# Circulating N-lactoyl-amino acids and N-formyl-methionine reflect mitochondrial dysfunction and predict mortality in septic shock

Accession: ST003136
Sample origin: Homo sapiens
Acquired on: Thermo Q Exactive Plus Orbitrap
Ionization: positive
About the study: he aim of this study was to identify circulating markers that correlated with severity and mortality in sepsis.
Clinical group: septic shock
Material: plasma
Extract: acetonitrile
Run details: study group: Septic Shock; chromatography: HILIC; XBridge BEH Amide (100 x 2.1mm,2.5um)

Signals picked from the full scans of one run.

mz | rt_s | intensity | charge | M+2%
176.883 | 331 | 4.6e5 | - | -
515.864 | 331 | 4.2e5 | - | -
796.775 | 331 | 3.8e5 | - | -
169.963 | 331 | 3.8e5 | - | -
109.917 | 331 | 3.7e5 | - | -
461.877 | 331 | 3.7e5 | - | -
597.809 | 331 | 3.4e5 | - | -
698.796 | 331 | 3.2e5 | - | -
502.843 | 331 | 3.2e5 | - | -
891.740 | 331 | 3.1e5 | - | -
697.783 | 331 | 3.0e5 | - | -
324.918 | 331 | 2.8e5 | - | -
245.933 | 331 | 2.7e5 | - | -
417.887 | 331 | 2.6e5 | - | -
234.898 | 331 | 2.4e5 | - | -
223.931 | 331 | 2.3e5 | - | -
561.852 | 331 | 2.1e5 | - | -
124.923 | 331 | 2.1e5 | - | -
798.773 | 331 | 1.9e5 | - | -
730.760 | 331 | 1.5e5 | 2 | -
276.868 | 331 | 1.4e5 | - | -
632.285 | 331 | 1.1e5 | - | -
393.957 | 332 | 1.7e6 | - | -
292.970 | 332 | 1.6e6 | - | -
268.952 | 332 | 1.6e6 | - | -
236.920 | 332 | 1.4e6 | - | -
410.048 | 332 | 1.2e6 | - | -
401.856 | 332 | 1.2e6 | - | -
221.933 | 332 | 1.2e6 | - | -
322.920 | 332 | 1.1e6 | - | -
562.883 | 332 | 1.1e6 | - | -
589.911 | 332 | 1.0e6 | - | -
684.878 | 332 | 9.0e5 | - | -
753.829 | 332 | 8.8e5 | - | -
491.935 | 332 | 8.7e5 | - | -
196.060 | 332 | 8.3e5 | - | -
448.004 | 332 | 7.9e5 | - | -
464.906 | 332 | 6.7e5 | - | -
224.943 | 332 | 6.5e5 | - | -
321.909 | 332 | 6.5e5 | - | -
